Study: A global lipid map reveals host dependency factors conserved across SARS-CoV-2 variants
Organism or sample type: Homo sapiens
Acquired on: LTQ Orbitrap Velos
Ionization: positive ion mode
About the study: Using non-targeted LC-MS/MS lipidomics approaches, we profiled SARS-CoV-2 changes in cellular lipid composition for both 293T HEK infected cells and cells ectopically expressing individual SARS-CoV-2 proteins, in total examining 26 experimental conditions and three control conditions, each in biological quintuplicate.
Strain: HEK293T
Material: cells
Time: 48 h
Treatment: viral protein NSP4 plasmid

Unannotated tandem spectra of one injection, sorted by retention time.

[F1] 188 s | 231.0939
strong (>30%): 143.8976 169.1276
medium (5-30%): 132.0846 186.0140 187.1916
weak (<5%): 111.0125 119.0176 147.0422 189.1266

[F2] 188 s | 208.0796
strong (>30%): 208.0797
weak (<5%): 94.0904 99.9933 118.9522 136.1343 168.9678 177.0320

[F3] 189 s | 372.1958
strong (>30%): 354.3781 355.2929
medium (5-30%): 129.0696 133.0941 147.0304 184.0466 256.2685 259.2297 260.2780 263.2140 264.8206 311.2929 322.7089 326.1466 327.2264 336.3254 337.2422 353.2791

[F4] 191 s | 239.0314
strong (>30%): 239.0316
medium (5-30%): 110.8669 122.1423 133.0860 144.0822 160.1189 163.1836 197.1287 224.7747

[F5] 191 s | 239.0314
strong (>30%): 72.1014 88.0164
medium (5-30%): 89.1053 133.1433 221.2392
weak (<5%): 81.1083 177.1247 194.2182 207.1421 209.2022

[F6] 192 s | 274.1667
strong (>30%): 172.1164 256.2610
medium (5-30%): 99.1114 112.0717 116.0871 145.1207 159.0597 160.1497 166.1711 186.2209 192.0858 206.1821 217.2032 229.2466 239.1775 242.2288 243.7933
weak (<5%): 163.0460

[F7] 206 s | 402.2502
strong (>30%): 331.3396 344.2075 357.2502 384.2158 385.3403
medium (5-30%): 88.0970 122.9954 124.1158 133.9660 138.0290 212.1868 303.2464 318.0691 320.2148 320.8904 360.4021 366.3963 367.3430

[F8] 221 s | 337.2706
strong (>30%): 203.1689 261.2802 279.3132 291.1489 319.3419
medium (5-30%): 99.1374 114.9186 129.0343 137.1385 145.0796 194.0467 222.0880 232.2228 249.2682 280.3067 284.7749 305.2852 320.2545

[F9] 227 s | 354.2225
strong (>30%): 200.1920 273.1482 319.2910 336.2805
medium (5-30%): 103.0124 118.0602 251.1141 272.1632 279.2838 280.3021 291.1751 295.1188 308.1492 309.2160 310.1289 323.2890 335.2619 337.1911

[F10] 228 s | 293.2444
strong (>30%): 181.0911 237.1445 257.2120 275.2995 276.0366
medium (5-30%): 95.0813 128.9521 149.0874 163.0629 173.1840 175.2054 189.1314 209.1845 227.2198 233.1773 236.2918 247.1852 251.2288

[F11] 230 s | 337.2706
strong (>30%): 276.1862 301.2966 319.2973
medium (5-30%): 107.1002 149.1895 165.1326 181.0695 195.1775 219.2643 225.2460 261.2740 273.1704 277.1095 279.1597 291.3100 305.0350 309.1786 315.8972

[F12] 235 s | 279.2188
strong (>30%): 89.0674 133.0441 173.2016 177.1166 195.0405
medium (5-30%): 205.1717 217.2531 261.2426
weak (<5%): 125.1196 129.1208 149.0806 151.0633 187.1888 197.1415 203.2112 213.2630 235.1057 251.2406

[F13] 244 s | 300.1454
strong (>30%): 238.2811 282.2738
medium (5-30%): 111.1096 123.0745 132.0880 151.1892 212.1632 254.2794 271.2047 281.3074 283.2661
weak (<5%): 193.1644 242.2476 248.1910 252.2409 258.2208 273.2888

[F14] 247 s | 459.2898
strong (>30%): 295.1542 401.1292
medium (5-30%): 239.1273 399.3733 442.2858 450.1909
weak (<5%): 329.2119 330.1696 384.2555 441.1898 451.3399

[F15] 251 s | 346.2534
strong (>30%): 200.2225 311.1848
medium (5-30%): 119.1328 284.2668 285.2889 327.3512 328.3713
weak (<5%): 204.1411 242.1163 256.1357 264.2515 271.3007 272.1985 287.2476 298.3645

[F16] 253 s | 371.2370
strong (>30%): 128.9652 147.0101 241.2184 259.1852 353.4234
medium (5-30%): 111.0554 223.1354 227.1800 250.0349 255.2166 265.1055 268.3331 271.2609 283.0796 289.1748 311.3700 354.2537 355.1391

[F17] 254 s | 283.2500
strong (>30%): 116.0046 177.1562 265.2426
medium (5-30%): 89.0913 105.0497 133.1255 135.1270 178.2309 200.1783 209.1815 210.1517 226.2133 227.2177 242.1323 247.2707 255.2501 264.2383 266.2480

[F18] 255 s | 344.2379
strong (>30%): 283.3121 327.3470
medium (5-30%): 200.1649 231.1096 262.3056 263.1053 284.2759 286.2818 309.2888 325.8008
weak (<5%): 169.1184 195.2201 208.0913 255.2455 265.2893

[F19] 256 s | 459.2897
strong (>30%): 295.1427 401.1124
medium (5-30%): 399.7046 441.4140 442.3261
weak (<5%): 239.0513 398.7439

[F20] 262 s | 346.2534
strong (>30%): 200.2365 264.2726 284.2773 285.2864 328.3659
medium (5-30%): 102.1402 118.1008 119.1344 135.0981 214.2745 292.2336 302.1978 311.1621
weak (<5%): 112.9112 196.1479 269.2261 301.3185 305.1414

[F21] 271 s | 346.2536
strong (>30%): 264.2473 328.2892
medium (5-30%): 198.1870 204.0988 214.0955 227.2566 245.2298 252.2607 254.2842 255.2633 269.1889 284.2787 287.2852 305.2458
weak (<5%): 130.1212 210.1348 265.2725 289.2563

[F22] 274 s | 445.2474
strong (>30%): 385.3542 387.2924 429.1583
medium (5-30%): 193.1022 203.1298 293.2453 298.6785 333.1338 357.3842 358.4128 360.3220 363.2372 404.2271 426.3431 427.3362 428.3321 433.7503 436.8538

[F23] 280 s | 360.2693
strong (>30%): 200.1103 342.1519 343.3021
medium (5-30%): 132.1072 149.1228 201.0306 214.1481 228.1846 232.2750 277.0273 278.1130 303.3606 311.2332 324.2747
weak (<5%): 250.1949 275.2197 286.2548 325.1258

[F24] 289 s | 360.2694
strong (>30%): 278.2861 311.2958 343.2596
medium (5-30%): 118.1016 135.1645 193.1098 200.2129 260.2274 271.2007 292.1083 299.8636 314.1229 316.9679 319.1829 325.1141 342.3946 350.7316
weak (<5%): 123.0263

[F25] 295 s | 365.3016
strong (>30%): 347.2116
medium (5-30%): 115.0613 145.1250 159.1674 173.1552 227.2073 229.1950 249.2024 266.2388 280.8652 303.2085 305.1147 307.2143 320.7610
weak (<5%): 154.9667 282.8714 306.1792 329.3080

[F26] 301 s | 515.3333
strong (>30%): 357.1794
medium (5-30%): 339.3659 354.3758 358.2401 371.2387 373.3093 399.3518 428.3894 433.0864 455.2580 457.3336 459.3700 485.2889 494.9752 496.5797 497.4671 498.5615 503.7673

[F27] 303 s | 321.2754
strong (>30%): 303.2310
medium (5-30%): 157.1713 165.1660 195.1551 233.1349 247.1822 251.2207 263.2619 279.3018 291.2324 311.2624
weak (<5%): 149.0281 160.0756 169.0826 215.1690 223.1657 277.1810

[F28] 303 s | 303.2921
strong (>30%): 241.2369 242.2394 303.2902
medium (5-30%): 105.0339 220.9702 225.0928 240.2315
weak (<5%): 148.8519 158.0132 194.8715 210.9268 250.2238

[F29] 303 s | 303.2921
strong (>30%): 241.2896 242.3012
medium (5-30%): 240.2893

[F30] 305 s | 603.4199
strong (>30%): 321.8293 524.7914 595.0447
medium (5-30%): 221.2453 229.1324 229.8738 265.1503 277.9135 317.8315 343.8202 365.8701 516.5225 525.4789 550.9257 551.6240 573.2593 585.7178 586.4352

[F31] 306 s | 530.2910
strong (>30%): 135.0517 419.2796
medium (5-30%): 301.3452
weak (<5%): 256.1331 357.1578 371.1933 372.2890 420.7503 429.0109 436.9559 443.8883 472.1616 473.1427 486.0400 489.1819 512.5068 521.3460

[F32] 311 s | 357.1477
strong (>30%): 357.1479
weak (<5%): 90.9082 93.0331 118.1405 146.0673 176.8156 180.8935 182.0714 311.2694 326.0934 338.3360

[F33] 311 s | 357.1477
strong (>30%): 247.2885 265.2133 311.2623 338.3724 339.3301
medium (5-30%): 163.1813 210.2079 215.1268 232.1294 258.2605 269.2744 283.2333 293.0742 297.1046 304.2184 312.2922 321.2684 340.2968

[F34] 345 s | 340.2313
strong (>30%): 322.3918 323.4006
medium (5-30%): 95.0056 103.0784 142.9445 157.0884 165.1690 194.9153 198.1565 220.2191 238.0812 253.2559 280.2583 295.2745 296.0993 305.3159 308.3315 321.6982

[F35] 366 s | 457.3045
strong (>30%): 101.0930 135.0114 174.9294 176.9444 191.9786 199.0728 212.8502 224.9548 227.9625 293.7958 299.1633 323.9843 372.1644

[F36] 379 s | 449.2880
strong (>30%): 369.3827 431.3543 432.4796 449.2853
medium (5-30%): 239.1132 285.2874 295.3148 313.2415 365.4057 367.0692 377.3811 381.4561 387.4744 391.2546 406.3482 408.3283 418.2812 430.3853

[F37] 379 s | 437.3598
strong (>30%): 365.0847 379.2845 418.4465 419.2745 428.2696
medium (5-30%): 165.0345 209.2290 267.1618 331.3670 333.2459 349.2194 353.2917 355.2131 378.1431 391.3140 399.3030 401.3910 417.7404

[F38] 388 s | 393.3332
strong (>30%): 133.1289 155.0185 239.1021 294.2947 333.2903 335.3792 347.2715 375.2555 384.3967
medium (5-30%): 203.1905 263.2103 281.0588 290.3568 319.2541 330.3250 349.3099 357.3310 360.6664

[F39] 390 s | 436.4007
strong (>30%): 102.0413 330.3288 335.2484
medium (5-30%): 354.2410 355.3401 364.7608 419.2863
weak (<5%): 133.1546 322.1860 366.0134 377.2536 378.2726 395.2546 418.3319

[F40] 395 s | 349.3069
strong (>30%): 149.0595 247.1161 277.2803 289.3109 290.3073 307.2990 311.2586 331.2978
medium (5-30%): 85.0117 98.0706 155.0407 177.1649 178.2262 213.0790 233.1431 245.7663 282.1997 313.2613

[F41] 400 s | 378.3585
strong (>30%): 88.1207 291.2362
medium (5-30%): 301.0470 318.2526 324.1908 361.3968
weak (<5%): 137.1736 151.1011 165.1077 177.2186 178.1161 181.9016 195.2086 222.2688 236.7546 327.2499 342.3041 343.2531

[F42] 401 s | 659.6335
strong (>30%): 574.2744 641.6863 642.5537
medium (5-30%): 330.3579 409.6846 412.8767 427.3340 460.3719 492.6984 501.2398 517.3290 518.6765 577.2172 599.1284 600.3013 601.3906 616.4486 643.5257

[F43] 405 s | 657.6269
strong (>30%): 329.2833
medium (5-30%): 268.3209 515.2464 517.4670 573.2640 599.3201 639.5369 640.4868 641.5759
weak (<5%): 230.7457 255.2257 519.4519 527.4277 534.3112 557.3130 581.5739 597.3872 598.3062

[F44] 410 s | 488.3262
strong (>30%): 95.8920 97.9062 116.0831 133.0865 165.0904 191.2001 247.2932 270.7746 277.2182 359.2117 463.9111

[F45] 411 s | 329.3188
strong (>30%): 268.2642
medium (5-30%): 329.3176

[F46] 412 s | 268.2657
strong (>30%): 139.0053 142.1260 172.1689 186.1158 198.1152 208.1195 209.2121 223.2478 226.1922 231.2136 232.2247 251.2733
medium (5-30%): 69.0849 128.0869 165.1414 212.2083 215.2156 224.0522

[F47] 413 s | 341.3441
strong (>30%): 84.0692 85.0563
medium (5-30%): 114.1266 115.1493 267.3159 322.3246 323.3450
weak (<5%): 108.1183 116.0441 241.2209

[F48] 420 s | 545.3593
strong (>30%): 295.1972 296.2112 458.3310 473.6798 485.2994 487.4087 527.3311 528.3657
medium (5-30%): 228.8257 323.2091 401.4901 402.4119 444.4211 455.4767 457.4529 469.4803 501.3759 510.3930

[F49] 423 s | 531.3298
strong (>30%): 389.4088 390.3241 471.3046 473.3192
medium (5-30%): 311.2551 472.4594 513.6068
weak (<5%): 295.3505 388.4004 397.2875 425.6670 443.3723 444.4792 449.1853 485.4404 514.4335 521.6622

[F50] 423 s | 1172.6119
strong (>30%): 493.3383 777.4492 987.6965 1061.6395
medium (5-30%): 285.2318 327.2354 605.7985 609.7087 703.6473 853.6462 1015.7043 1020.6284 1087.4087 1090.3610 1092.7446 1112.8381 1128.9010 1154.9177

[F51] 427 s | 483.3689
strong (>30%): 171.0533 227.0844
medium (5-30%): 125.1289 184.1015 465.3580 466.3814
weak (<5%): 153.0894 239.2991 256.2788 474.4199

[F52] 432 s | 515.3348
strong (>30%): 295.1733
medium (5-30%): 135.0807 277.1627
weak (<5%): 184.0741

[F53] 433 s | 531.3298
strong (>30%): 295.1330 296.1693
medium (5-30%): 457.1346 458.2177 471.2450 473.2362 513.4551
weak (<5%): 455.7663 472.3594 512.4442 514.4948

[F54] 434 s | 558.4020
strong (>30%): 295.1450 420.3463
medium (5-30%): 419.4578 457.1599
weak (<5%): 417.3600 418.6526 456.1440 541.4026

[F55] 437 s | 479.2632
strong (>30%): 367.1476
medium (5-30%): 317.1653 318.2158 319.1666
weak (<5%): 366.1295 461.3581

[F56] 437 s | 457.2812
strong (>30%): 295.2147 439.4134
medium (5-30%): 173.1502 228.2825 232.2090 293.1763 314.1854 356.4086 370.2263 372.1515 398.3462 399.3364 425.4203 438.5075 440.3820
weak (<5%): 389.3853 397.3781 405.4075

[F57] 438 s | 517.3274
strong (>30%): 295.1551 296.1575 297.1685 459.1872
medium (5-30%): 457.2611 458.2566 500.3746
weak (<5%): 456.0432 498.4550 499.3556

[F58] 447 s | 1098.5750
strong (>30%): 703.4931 987.5115
medium (5-30%): 309.1465 419.3067 569.3647 649.7271 667.4785 702.7520 706.3251 853.5526 983.2333 986.8310 1013.5974 1016.8583 1038.9037 1062.4696 1079.8722
weak (<5%): 1002.7732

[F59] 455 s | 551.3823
strong (>30%): 146.9820 346.3336 492.3083
medium (5-30%): 368.3161 551.3818
weak (<5%): 104.1071

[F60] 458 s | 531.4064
strong (>30%): 184.0736 185.0772
medium (5-30%): 186.0779
weak (<5%): 104.1070 531.3997

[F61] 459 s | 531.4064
strong (>30%): 184.0447 185.0445 512.4237 513.4243
medium (5-30%): 186.0496

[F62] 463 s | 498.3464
strong (>30%): 184.0968 479.4652 480.4300
medium (5-30%): 104.1005 185.0678 186.1095
weak (<5%): 481.1382

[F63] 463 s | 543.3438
strong (>30%): 215.1418 283.2321 485.3835
medium (5-30%): 249.2573 267.1721 284.2190 305.6733 371.2852 428.3361 456.4133 483.3427 490.5151 500.3158 501.4427 525.4642 526.4272 531.4412 534.8766

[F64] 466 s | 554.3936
strong (>30%): 537.4476
medium (5-30%): 255.1928 313.3104 341.3122 413.3321 451.3699 472.3392 495.4423 496.3438 536.3597
weak (<5%): 257.2276 281.1238 283.1622 409.2443 454.5220 467.1329 493.4709 519.4905

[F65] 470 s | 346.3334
strong (>30%): 254.2870 272.2866
medium (5-30%): 79.0574 83.0635 93.0593 97.0995 98.0810 107.1468 109.0431 111.0937 121.0681 122.1034 135.1397 149.0803 163.1270 271.2604 298.3282 328.3430

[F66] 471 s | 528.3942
strong (>30%): 104.1072 184.0737
medium (5-30%): 270.3289 290.7585 323.9815 379.2870 380.3535 408.0042 482.9807 511.3895 528.3948
weak (<5%): 221.2323 472.2364

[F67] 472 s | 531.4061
strong (>30%): 104.1072 184.0738
medium (5-30%): 105.1105 185.0774 186.0782 512.3933
weak (<5%): 347.3378 513.3962 531.4066

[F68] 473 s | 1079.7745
strong (>30%): 104.1072 492.3090 551.3827
weak (<5%): 146.9821 491.3026

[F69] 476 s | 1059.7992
strong (>30%): 104.1071 184.0736 529.3998 530.4033 531.4057
medium (5-30%): 105.1103 185.0772 186.0780 511.3897 512.3928 513.3966
weak (<5%): 346.3326 492.3081

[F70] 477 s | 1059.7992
strong (>30%): 529.4119 530.3917 531.3956
medium (5-30%): 511.3978 512.4014 513.3882 543.3904 544.4000 632.4882 633.5065 634.5078
weak (<5%): 545.3350 551.5091

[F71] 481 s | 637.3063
strong (>30%): 581.2476 581.9376
medium (5-30%): 525.3003

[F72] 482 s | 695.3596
strong (>30%): 184.0965 506.4888 531.4427 613.3315 635.5110 676.6553 677.6180
medium (5-30%): 363.0909 409.2875 545.3069 553.7683 588.8635 607.5859 634.5354 636.3998 639.5797 651.5629 686.0931

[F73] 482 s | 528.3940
strong (>30%): 184.0387 510.4073
medium (5-30%): 511.3876
weak (<5%): 470.4539 497.0913 509.4547

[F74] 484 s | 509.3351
strong (>30%): 368.3298 447.4183 491.3405
medium (5-30%): 367.3532 386.3802 453.2975 490.4377
weak (<5%): 164.0653 184.0814 492.1593
